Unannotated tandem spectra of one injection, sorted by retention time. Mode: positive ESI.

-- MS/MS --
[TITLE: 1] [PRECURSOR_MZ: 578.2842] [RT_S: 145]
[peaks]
428.2075;38% | 376.1793;35% | 373.1618;26% |
350.1255;24% | 332.1108;33% | 260.1054;50% |
245.1079;26% | 242.0909;54% | 229.1300;100% |
217.1046;23% | 185.0607;28% | 171.0426;83% |
155.0440;34% | 143.0419;23% | 127.0433;24% |
120.0365;42% | 86.0070;22% | 70.0069;36%

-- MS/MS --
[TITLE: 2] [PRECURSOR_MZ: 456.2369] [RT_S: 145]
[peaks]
456.2425;15% | 302.1522;23% | 286.1551;25% |
286.1228;17% | 272.1420;24% | 244.1042;17% |
229.1305;26% | 215.1116;47% | 212.0753;19% |
189.0571;25% | 187.0762;14% | 173.0574;22% |
171.0430;31% | 155.0437;100% | 129.0600;27% |
127.0440;86% | 86.0068;21% | 70.0072;32%

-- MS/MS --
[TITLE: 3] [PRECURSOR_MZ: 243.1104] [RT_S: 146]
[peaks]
210.0635;11% | 185.9601;12% | 182.0637;31% |
172.0785;40% | 171.0699;12% | 170.0621;13% |
168.0459;16% | 167.0380;29% | 157.0519;21% |
156.9908;16% | 152.9694;12% | 134.9557;29% |
132.0582;13% | 116.9408;46% | 98.9257;100% |
86.0435;64% | 84.0271;15% | 83.9902;66%

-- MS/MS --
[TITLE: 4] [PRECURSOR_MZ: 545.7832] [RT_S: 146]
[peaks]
435.1903;21% | 417.1805;19% | 407.1915;17% |
366.6832;24% | 322.0984;47% | 304.0850;14% |
260.1029;89% | 242.0898;20% | 203.0742;98% |
187.0789;21% | 171.0421;20% | 169.0991;14% |
163.0023;14% | 155.0452;100% | 143.0419;15% |
129.0593;14% | 127.0438;54% | 70.0063;19%

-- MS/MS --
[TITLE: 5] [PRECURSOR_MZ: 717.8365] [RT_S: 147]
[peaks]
716.2938;32% | 715.3878;44% | 715.3383;31% |
633.2842;36% | 632.7831;61% | 552.2589;42% |
551.7541;100% | 542.7443;27% | 428.2109;36% |
357.1660;32% | 272.1016;45% | 244.1058;35% |
230.0895;24% | 189.0549;38% | 187.0756;20% |
155.0441;38% | 143.0780;32% | 86.0426;23%

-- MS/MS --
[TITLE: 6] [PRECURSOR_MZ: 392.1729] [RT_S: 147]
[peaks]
246.0930;8% | 245.0901;100% | 227.0784;6% |
217.1044;9% | 155.0465;5% | 148.9848;6% |
148.0222;8% | 136.0349;12% | 129.0600;17% |
127.0447;5% | 121.0440;5% | 120.0369;47% |
116.0239;4% | 110.0248;17% | 86.0444;10% |
84.0267;12% | 83.9907;9% | 70.0070;25%

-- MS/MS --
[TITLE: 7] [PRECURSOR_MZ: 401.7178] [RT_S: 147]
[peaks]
396.2508;17% | 299.1903;43% | 281.1788;26% |
271.1930;10% | 261.1027;15% | 245.1098;14% |
244.1064;100% | 233.1032;25% | 227.0776;28% |
200.1103;13% | 183.1171;15% | 181.1016;27% |
147.0379;58% | 136.0349;43% | 130.0076;26% |
129.0601;32% | 84.0270;33% | 70.0071;35%

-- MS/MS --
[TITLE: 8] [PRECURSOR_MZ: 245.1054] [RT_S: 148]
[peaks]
228.0760;13% | 183.0674;13% | 182.0645;100% |
173.0816;10% | 172.0784;94% | 171.0693;56% |
170.0626;30% | 168.0460;43% | 167.0384;41% |
158.0589;9% | 157.0524;34% | 156.0434;14% |
146.0212;8% | 144.0411;13% | 143.0346;14% |
132.0388;9% | 131.0302;7% | 130.0230;23%

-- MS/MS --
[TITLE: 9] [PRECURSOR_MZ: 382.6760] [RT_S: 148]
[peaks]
259.0530;11% | 245.1458;15% | 245.1045;13% |
244.1428;100% | 226.1289;11% | 217.1070;29% |
213.0593;13% | 196.0309;34% | 195.0461;30% |
185.0606;17% | 178.0169;14% | 167.0468;36% |
147.0750;25% | 130.0443;14% | 129.0604;17% |
120.0364;12% | 102.0059;10% | 70.0070;12%

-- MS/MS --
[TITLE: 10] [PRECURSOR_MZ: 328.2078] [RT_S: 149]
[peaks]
244.1428;8% | 235.0920;8% | 229.1305;19% |
215.1132;11% | 197.0998;7% | 185.1338;33% |
183.1187;10% | 156.0393;12% | 129.0597;42% |
117.0306;7% | 116.0255;100% | 110.0240;51% |
102.0069;10% | 86.0433;63% | 84.0271;17% |
83.9914;13% | 72.0234;28% | 70.0069;19%

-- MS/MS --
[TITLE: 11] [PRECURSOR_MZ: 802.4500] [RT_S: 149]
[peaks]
802.4525;90% | 645.3114;6% | 603.3195;7% |
560.3335;7% | 559.3248;9% | 505.2434;15% |
504.2390;27% | 407.1894;11% | 373.1603;17% |
299.1907;14% | 261.1059;11% | 245.1101;10% |
244.1055;100% | 217.0918;11% | 171.0438;9% |
163.0044;8% | 147.0389;10% | 127.0441;14%

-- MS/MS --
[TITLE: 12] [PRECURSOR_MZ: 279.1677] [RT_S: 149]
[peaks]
267.1605;4% | 263.1566;4% | 256.1440;14% |
230.1249;23% | 212.1118;11% | 210.1327;11% |
194.9706;4% | 183.1166;7% | 181.1031;4% |
130.0638;5% | 129.0602;100% | 116.9408;7% |
116.0256;39% | 98.9256;18% | 86.0430;16% |
84.0271;21% | 70.0070;13%

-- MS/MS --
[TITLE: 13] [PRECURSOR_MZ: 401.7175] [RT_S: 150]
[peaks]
396.2530;23% | 299.1895;47% | 281.1781;26% |
261.1028;24% | 245.1091;15% | 244.1061;100% |
233.1037;29% | 227.0765;30% | 183.1157;13% |
181.1013;33% | 147.0384;87% | 136.0353;56% |
130.0079;24% | 129.0609;49% | 116.0248;14% |
86.0430;15% | 84.0268;49% | 70.0068;38%

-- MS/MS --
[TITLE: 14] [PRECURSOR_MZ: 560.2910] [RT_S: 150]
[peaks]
442.2937;8% | 369.2403;7% | 329.2038;13% |
256.1438;5% | 244.1087;5% | 232.0744;5% |
231.0730;53% | 230.1262;14% | 218.0954;9% |
217.0918;100% | 203.0744;33% | 171.0434;5% |
155.0454;10% | 129.0604;17% | 127.0440;8% |
116.0251;7% | 86.0431;8% | 70.0078;10%

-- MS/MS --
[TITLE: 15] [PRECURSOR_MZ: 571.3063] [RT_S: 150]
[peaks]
418.1930;20% | 417.1876;100% | 329.1667;16% |
286.0844;62% | 260.1018;15% | 247.1071;17% |
244.1086;16% | 243.1095;23% | 230.0889;77% |
215.1129;46% | 213.0597;14% | 187.0762;14% |
171.0430;49% | 155.0455;22% | 143.0432;27% |
129.0604;28% | 127.0435;15% | 86.0069;17%

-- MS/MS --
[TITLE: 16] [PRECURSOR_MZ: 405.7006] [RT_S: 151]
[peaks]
245.1116;6% | 244.1045;44% | 240.1112;13% |
181.0648;11% | 171.0455;8% | 147.0373;11% |
147.0040;8% | 143.0787;9% | 137.0372;8% |
136.0353;100% | 130.0096;6% | 129.0599;28% |
120.0362;16% | 119.0054;9% | 86.0426;10% |
84.0261;12% | 83.9912;6% | 70.0074;15%

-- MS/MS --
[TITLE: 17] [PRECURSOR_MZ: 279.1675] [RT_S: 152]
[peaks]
256.1422;20% | 230.1278;24% | 212.1101;12% |
210.1324;9% | 194.9697;23% | 176.9578;15% |
158.9602;11% | 155.0799;10% | 134.9554;14% |
129.0602;100% | 116.9406;13% | 116.0254;39% |
110.0250;12% | 98.9261;41% | 86.0429;28% |
84.0270;27% | 83.9913;10% | 70.0073;19%

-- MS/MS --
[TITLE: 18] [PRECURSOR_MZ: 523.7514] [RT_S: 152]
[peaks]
443.2078;14% | 358.1486;11% | 245.0913;72% |
244.1066;100% | 229.0938;29% | 227.0842;35% |
226.0928;12% | 218.0972;12% | 217.0925;61% |
201.0953;36% | 199.0794;11% | 147.0374;19% |
129.0597;46% | 110.0253;34% | 102.0069;16% |
86.0438;15% | 84.0280;15% | 70.0068;12%

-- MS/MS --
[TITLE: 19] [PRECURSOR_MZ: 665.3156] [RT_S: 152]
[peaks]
645.2953;9% | 435.2150;16% | 366.1549;8% |
301.1407;11% | 300.1382;64% | 244.1057;8% |
230.0950;9% | 229.0935;90% | 207.0853;10% |
204.0788;8% | 203.0742;100% | 201.0952;10% |
171.0426;8% | 136.0352;17% | 129.0608;9% |
120.0373;8% | 86.0428;8% | 86.0081;7%

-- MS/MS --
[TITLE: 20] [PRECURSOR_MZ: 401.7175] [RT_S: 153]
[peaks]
299.1968;18% | 246.1195;29% | 244.1059;64% |
189.0927;38% | 175.0858;27% | 171.0420;18% |
157.0627;21% | 143.0798;34% | 136.0356;42% |
132.0610;25% | 129.0601;100% | 120.0370;19% |
110.0257;20% | 86.0432;30% | 86.0069;21% |
84.0277;30% | 72.0233;24% | 70.0070;28%

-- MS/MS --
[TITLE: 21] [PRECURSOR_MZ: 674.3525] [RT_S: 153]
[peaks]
505.2456;6% | 504.2413;18% | 407.1826;6% |
268.1445;6% | 261.1024;9% | 245.1090;12% |
244.1059;100% | 233.1041;13% | 147.0381;9%

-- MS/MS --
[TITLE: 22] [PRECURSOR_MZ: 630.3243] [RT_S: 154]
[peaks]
630.3257;28% | 484.2507;4% | 391.1879;10% |
387.1920;7% | 369.1815;7% | 245.1091;14% |
244.1059;100% | 240.1105;8% | 227.0768;5% |
147.0381;15% | 129.0601;5%

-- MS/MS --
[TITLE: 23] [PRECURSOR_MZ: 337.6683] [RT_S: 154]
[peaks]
299.1901;8% | 261.1021;23% | 245.1087;10% |
244.1059;100% | 234.1068;10% | 233.1036;43% |
227.0772;21% | 171.0793;12% | 147.0384;58% |
147.0053;7% | 144.0829;10% | 143.0785;77% |
136.0355;35% | 130.0084;29% | 129.0592;10% |
116.0257;12% | 72.0234;18% | 70.0069;32%

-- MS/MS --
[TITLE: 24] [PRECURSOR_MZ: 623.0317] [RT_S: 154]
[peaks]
623.0325;100% | 558.0140;30% | 541.0046;9% |
540.0029;80% | 478.9796;4% | 477.9842;29% |
475.9867;17% | 457.9784;5% | 455.9803;14% |
415.9628;11% | 413.9679;11% | 393.9604;17% |
353.9418;4% | 352.9297;4% | 351.9483;6% |
331.9377;7% | 289.9277;5%

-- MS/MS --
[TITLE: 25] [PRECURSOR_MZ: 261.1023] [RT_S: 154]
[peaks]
261.1030;14% | 171.0372;5% | 170.0619;8% |
170.0342;68% | 134.9554;10% | 131.0055;4% |
121.0399;8% | 120.0366;100% | 116.9411;20% |
114.0090;27% | 103.0062;10% | 98.9260;41% |
86.0075;17%

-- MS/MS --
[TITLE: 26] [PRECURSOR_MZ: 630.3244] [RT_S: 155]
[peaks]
630.3255;26% | 391.1872;9% | 387.1938;8% |
369.1815;8% | 245.1087;15% | 244.1060;100% |
240.1111;9% | 227.0771;6% | 147.0379;18% |
129.0598;7%

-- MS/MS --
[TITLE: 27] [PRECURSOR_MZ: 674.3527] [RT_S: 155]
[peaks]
505.2435;5% | 504.2419;18% | 407.1841;5% |
268.1438;8% | 261.1024;10% | 245.1088;12% |
244.1060;100% | 233.1033;13% | 147.0380;10%

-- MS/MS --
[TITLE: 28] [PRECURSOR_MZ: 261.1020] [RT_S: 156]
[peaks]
261.0996;5% | 194.9914;6% | 176.9746;11% |
170.0345;52% | 158.9602;7% | 152.9681;10% |
134.9553;30% | 131.0105;8% | 121.0393;9% |
120.0363;91% | 116.9409;50% | 114.0091;31% |
110.0245;9% | 103.0051;10% | 99.9298;5% |
98.9259;100% | 86.0068;13% | 70.0075;6%

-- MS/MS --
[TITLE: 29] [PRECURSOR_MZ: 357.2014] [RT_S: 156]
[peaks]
342.2371;20% | 294.1670;22% | 228.1455;20% |
226.0936;92% | 217.1087;44% | 213.0963;33% |
198.0957;34% | 148.0223;41% | 130.0065;26% |
129.0600;100% | 120.0362;31% | 116.0252;29% |
115.0424;24% | 102.0064;29% | 86.0436;39% |
84.0265;18% | 83.9907;45% | 70.0069;31%

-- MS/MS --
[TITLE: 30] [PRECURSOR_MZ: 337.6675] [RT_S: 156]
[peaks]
299.1891;31% | 281.1791;28% | 244.1052;88% |
233.1041;69% | 227.0751;25% | 181.0995;25% |
163.0041;51% | 147.0383;32% | 143.0784;90% |
136.0352;100% | 130.0061;39% | 129.0604;63% |
120.0363;36% | 116.0262;74% | 86.0433;35% |
84.0266;43% | 72.0235;39% | 70.0072;69%

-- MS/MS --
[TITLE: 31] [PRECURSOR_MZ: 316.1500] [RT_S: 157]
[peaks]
273.1189;13% | 272.1150;100% | 255.0861;9% |
229.1299;9% | 227.0883;7% | 213.0599;13% |
200.1214;18% | 183.0924;11% | 157.0718;4% |
149.0222;6% | 112.0408;9% | 70.0071;15%

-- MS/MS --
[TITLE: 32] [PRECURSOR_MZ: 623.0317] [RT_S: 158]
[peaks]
623.0321;100% | 558.0140;25% | 541.0075;9% |
540.0032;74% | 477.9839;29% | 475.9881;17% |
457.9773;5% | 455.9795;13% | 415.9637;12% |
413.9689;9% | 393.9610;13% | 353.9456;4% |
351.9478;6% | 341.1684;4% | 331.9401;8% |
291.9188;4% | 289.9258;4% | 287.9300;4%

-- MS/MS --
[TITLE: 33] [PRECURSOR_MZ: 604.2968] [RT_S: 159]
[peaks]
604.2971;53% | 490.2350;23% | 489.2295;72% |
461.2341;14% | 441.2272;31% | 360.1794;47% |
326.1564;89% | 262.1056;19% | 261.1022;100% |
245.0898;14% | 233.1039;63% | 229.0923;14% |
227.0769;75% | 197.0990;62% | 169.0994;57% |
136.0354;53% | 116.0253;18% | 70.0069;19%

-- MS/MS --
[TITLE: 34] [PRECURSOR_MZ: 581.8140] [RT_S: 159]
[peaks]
556.2867;9% | 555.2872;30% | 497.7609;15% |
497.2605;63% | 496.7579;100% | 438.2275;10% |
412.2207;18% | 411.7186;33% | 381.2022;12% |
353.2062;27% | 268.1093;11% | 183.1173;28% |
171.0778;9% | 171.0424;30% | 155.0454;10% |
143.0794;35% | 143.0424;10% | 86.0066;12%

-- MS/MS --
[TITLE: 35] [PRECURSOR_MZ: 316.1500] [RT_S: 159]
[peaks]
273.1182;13% | 272.1149;100% | 255.0866;12% |
229.1294;8% | 227.0873;8% | 213.0600;15% |
201.0942;5% | 200.1209;20% | 183.0923;11% |
155.0811;4% | 149.0217;26% | 120.0366;4% |
112.0406;9% | 104.0056;4% | 70.0066;14%

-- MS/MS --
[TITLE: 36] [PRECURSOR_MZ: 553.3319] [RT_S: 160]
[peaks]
553.3327;12% | 343.1846;5% | 310.1950;5% |
283.1256;5% | 245.0919;34% | 244.1062;100% |
227.0780;6% | 211.1166;30% | 183.1174;16% |
169.0993;5% | 147.0383;22% | 136.0360;9% |
120.0365;8% | 70.0074;9%

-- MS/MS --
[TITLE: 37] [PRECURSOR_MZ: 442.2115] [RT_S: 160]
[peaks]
253.1065;41% | 245.0537;86% | 235.0939;42% |
227.0410;32% | 217.0553;74% | 203.0735;100% |
199.0419;32% | 185.0606;28% | 181.0287;27% |
173.0586;27% | 140.0307;44% | 129.0602;44% |
116.0258;55% | 110.0248;85% | 102.0063;49% |
86.0435;43% | 83.9910;31% | 74.0035;21%

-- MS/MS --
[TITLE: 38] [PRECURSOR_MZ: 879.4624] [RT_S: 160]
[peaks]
879.4623;84% | 722.3906;6% | 721.3872;13% |
693.3573;12% | 523.2847;12% | 512.2462;13% |
511.2479;52% | 505.2705;7% | 455.2257;24% |
454.2224;100% | 357.1648;16% | 341.2050;6% |
268.1109;6% | 244.1452;5% | 187.0751;5% |
183.1151;5% | 177.0222;7% | 155.0435;9%

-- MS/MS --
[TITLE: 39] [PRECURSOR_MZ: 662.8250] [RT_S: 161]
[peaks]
662.8273;100% | 609.3344;16% | 605.7903;15% |
605.2911;28% | 591.2923;16% | 475.1617;29% |
346.1114;38% | 328.1003;16% | 253.1073;38% |
245.0548;33% | 244.1061;11% | 235.0951;19% |
231.0712;47% | 204.0768;14% | 203.0739;91% |
185.0588;14% | 116.0263;24% | 110.0244;39%

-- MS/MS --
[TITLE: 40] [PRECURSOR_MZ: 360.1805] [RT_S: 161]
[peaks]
245.1049;6% | 230.1331;15% | 229.1298;100% |
218.1084;9% | 217.1069;34% | 214.0984;7% |
213.0957;83% | 183.1164;7% | 153.0643;6% |
129.0596;10% | 121.0393;10% | 120.0366;82% |
116.0257;40% | 110.0252;8% | 104.0052;11% |
98.0103;6% | 86.0437;11% | 70.0071;60%

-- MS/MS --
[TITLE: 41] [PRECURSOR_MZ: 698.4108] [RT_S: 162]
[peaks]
529.3037;13% | 528.3000;48% | 482.2939;22% |
383.2167;13% | 319.1523;7% | 318.1489;45% |
313.1787;16% | 312.1756;100% | 294.1642;19% |
268.1455;19% | 217.0918;57% | 215.1124;10% |
211.1166;47% | 199.0784;7% | 183.1176;34% |
171.0791;9% | 143.0795;8% | 70.0071;8%

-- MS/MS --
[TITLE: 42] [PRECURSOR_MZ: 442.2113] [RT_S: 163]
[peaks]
253.1080;39% | 245.0527;61% | 235.0936;37% |
227.0403;27% | 217.0548;65% | 203.0737;81% |
199.0419;26% | 185.0605;34% | 181.0288;30% |
173.0585;51% | 140.0307;52% | 129.0597;65% |
116.0257;60% | 110.0246;100% | 102.0062;61% |
86.0435;51% | 83.9909;26% | 74.0034;23%

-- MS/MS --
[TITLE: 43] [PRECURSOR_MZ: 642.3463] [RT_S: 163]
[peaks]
525.2651;5% | 473.2382;24% | 472.2346;100% |
455.2073;15% | 454.2240;4% | 375.1770;10% |
357.1631;12% | 356.1502;7% | 355.1488;37% |
258.0870;6% | 227.0966;10% | 226.0932;81% |
198.0938;19% | 143.0791;5% | 118.0420;5% |
115.0413;11% | 70.0069;5%

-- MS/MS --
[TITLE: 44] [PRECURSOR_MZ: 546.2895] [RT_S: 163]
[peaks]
377.1765;5% | 376.1763;25% | 280.1187;4% |
279.1148;25% | 268.1457;8% | 262.1046;11% |
261.1031;59% | 234.1067;16% | 233.1039;100% |
211.1154;6% | 171.0792;8% | 171.0416;4% |
143.0792;14% | 136.0348;14% | 120.0366;5% |
116.0253;18% | 70.0074;16%

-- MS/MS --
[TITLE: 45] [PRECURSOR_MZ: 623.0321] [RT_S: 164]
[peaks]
623.0326;100% | 559.0188;4% | 558.0143;32% |
541.0073;9% | 540.0026;81% | 478.9799;4% |
477.9824;29% | 475.9887;18% | 457.9774;4% |
455.9812;14% | 415.9624;11% | 413.9677;11% |
393.9606;15% | 351.9461;6% | 331.9395;7% |
291.9199;4% | 289.9243;4%

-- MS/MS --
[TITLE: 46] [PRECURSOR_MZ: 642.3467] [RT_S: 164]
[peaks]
473.2379;23% | 472.2348;100% | 455.2080;17% |
454.2252;6% | 375.1751;11% | 358.1546;5% |
357.1630;12% | 356.1523;7% | 355.1482;41% |
258.0871;8% | 229.0936;6% | 227.0970;11% |
226.0933;86% | 198.0949;24% | 143.0788;7% |
118.0415;6% | 115.0409;13% | 70.0068;10%

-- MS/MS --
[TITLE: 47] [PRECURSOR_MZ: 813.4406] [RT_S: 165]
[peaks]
813.4416;23% | 598.3280;21% | 597.3250;54% |
529.3036;30% | 528.3005;100% | 510.2896;9% |
498.2519;12% | 496.2728;12% | 383.1827;15% |
318.1505;48% | 313.1799;16% | 312.1758;93% |
294.1632;17% | 286.1223;12% | 217.0914;42% |
211.1168;31% | 187.0413;8% | 183.1179;20%

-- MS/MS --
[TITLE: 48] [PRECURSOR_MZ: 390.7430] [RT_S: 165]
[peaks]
341.2405;35% | 245.1073;14% | 244.1062;100% |
227.0776;15% | 211.1160;18% | 197.1348;12% |
183.1180;28% | 181.1013;22% | 169.0984;9% |
148.9858;11% | 147.0381;49% | 136.0356;11% |
130.0089;24% | 129.0602;21% | 110.0241;13% |
86.0440;15% | 84.0281;24% | 70.0077;29%

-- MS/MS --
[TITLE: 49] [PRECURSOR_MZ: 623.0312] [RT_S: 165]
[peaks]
623.0322;100% | 558.0132;27% | 541.0062;9% |
540.0024;88% | 477.9843;36% | 475.9880;19% |
457.9784;4% | 455.9805;12% | 415.9637;11% |
413.9677;10% | 393.9603;16% | 351.9466;6% |
331.9380;7% | 289.9234;5% | 244.1056;4%

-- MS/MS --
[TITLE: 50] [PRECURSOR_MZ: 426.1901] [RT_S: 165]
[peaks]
426.1874;36% | 380.1602;34% | 375.6634;55% |
366.1629;32% | 346.6575;30% | 337.6699;50% |
318.1405;44% | 296.1291;62% | 284.1035;70% |
283.1241;52% | 269.0875;32% | 217.0916;35% |
136.0345;100% | 129.0592;40% | 120.0369;69% |
116.0250;49% | 110.0238;44% | 86.0431;37%

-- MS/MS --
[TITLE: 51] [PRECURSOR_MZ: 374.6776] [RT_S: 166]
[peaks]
245.1458;10% | 245.1053;11% | 244.1424;100% |
233.0708;20% | 226.1292;11% | 217.1070;26% |
186.0636;5% | 185.0603;32% | 168.0500;5% |
167.0470;73% | 147.0747;26% | 130.0444;9% |
129.0600;13% | 122.0167;5% | 120.0368;8% |
104.0049;8% | 102.0063;7% | 70.0070;14%

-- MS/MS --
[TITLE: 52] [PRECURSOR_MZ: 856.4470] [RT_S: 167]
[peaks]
856.4454;19% | 709.3906;8% | 645.3363;6% |
644.3322;36% | 643.3308;100% | 611.3210;5% |
610.3212;9% | 497.2747;7% | 497.2317;5% |
496.2734;26% | 468.2778;6% | 398.2012;10% |
397.1985;50% | 369.2018;16% | 285.1080;7% |
284.1053;56% | 214.0919;8% | 186.0931;7%

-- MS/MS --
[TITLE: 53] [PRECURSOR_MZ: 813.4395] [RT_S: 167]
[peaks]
813.4402;26% | 598.3255;19% | 597.3226;56% |
529.3019;24% | 528.2990;100% | 496.2738;14% |
440.2419;29% | 383.1826;22% | 321.1667;11% |
318.1505;39% | 313.1769;22% | 312.1760;83% |
294.1673;20% | 286.1226;17% | 244.1055;45% |
217.0918;51% | 211.1182;26% | 183.1172;22%

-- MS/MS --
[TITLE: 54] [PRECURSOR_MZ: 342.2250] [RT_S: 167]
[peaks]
323.1518;11% | 266.1378;7% | 244.1433;7% |
232.0906;6% | 230.1330;8% | 229.1298;100% |
217.1079;8% | 183.1174;24% | 175.0703;6% |
163.0407;8% | 147.0734;6% | 129.0584;20% |
120.0365;13% | 110.0252;76% | 86.0438;29% |
84.0264;22% | 72.0231;7% | 70.0070;48%

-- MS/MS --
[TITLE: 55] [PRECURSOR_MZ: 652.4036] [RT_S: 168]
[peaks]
440.2432;13% | 409.2728;4% | 310.1963;16% |
245.1087;13% | 244.1058;100% | 213.1323;13% |
197.0987;11% | 185.1331;8% | 169.0995;16% |
147.0379;12%

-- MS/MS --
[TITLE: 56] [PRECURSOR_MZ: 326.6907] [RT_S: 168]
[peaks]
310.1959;8% | 245.1085;9% | 244.1061;100% |
227.0768;25% | 213.1324;21% | 211.1163;8% |
197.0985;15% | 186.1364;5% | 185.1333;41% |
183.1176;7% | 170.1026;5% | 169.0995;45% |
147.0381;53% | 130.0076;22% | 86.0436;19% |
83.9904;5% | 72.0236;14% | 70.0072;27%

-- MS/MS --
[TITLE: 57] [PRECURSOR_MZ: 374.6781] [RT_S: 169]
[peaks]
245.1454;12% | 245.1045;11% | 244.1420;100% |
243.1108;10% | 233.1393;11% | 233.0714;24% |
226.1294;15% | 217.1069;28% | 185.0601;38% |
167.0472;73% | 147.0746;30% | 130.0444;9% |
129.0605;16% | 120.0368;26% | 116.0259;7% |
104.0051;9% | 86.0439;15% | 70.0068;15%

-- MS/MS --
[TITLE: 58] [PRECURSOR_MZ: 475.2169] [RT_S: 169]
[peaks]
230.1332;14% | 229.1300;100% | 219.0527;20% |
183.1160;5% | 172.0451;5% | 171.0427;37% |
153.0279;7% | 120.0361;6% | 86.0434;5% |
70.0068;15%

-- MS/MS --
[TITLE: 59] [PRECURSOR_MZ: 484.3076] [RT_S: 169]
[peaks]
273.1451;7% | 272.1405;56% | 270.1647;7% |
255.1058;6% | 244.1082;7% | 226.1280;8% |
216.1174;14% | 215.1121;100% | 213.1333;8% |
185.1323;20% | 171.0411;6% | 156.0437;7% |
155.0451;61% | 129.0599;11% | 127.0444;32% |
120.0373;9% | 86.0433;18% | 70.0074;19%

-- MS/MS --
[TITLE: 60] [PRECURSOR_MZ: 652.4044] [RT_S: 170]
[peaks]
440.2437;12% | 409.2714;5% | 310.1962;16% |
245.1096;14% | 244.1060;100% | 227.0779;5% |
213.1324;14% | 197.0992;11% | 185.1337;8% |
169.0993;16% | 147.0380;13% | 70.0072;4%

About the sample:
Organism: Bacteroides vulgatus
Mass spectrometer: impact HD
Study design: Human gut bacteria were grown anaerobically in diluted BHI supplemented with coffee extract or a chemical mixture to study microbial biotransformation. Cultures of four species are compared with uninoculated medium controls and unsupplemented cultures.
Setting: anaerobic
Extract: 50% methanol-water
Medium: diluted BHI
Time: 48 h
Strain: ATCC 8482
Treatment: coffee extract
Study: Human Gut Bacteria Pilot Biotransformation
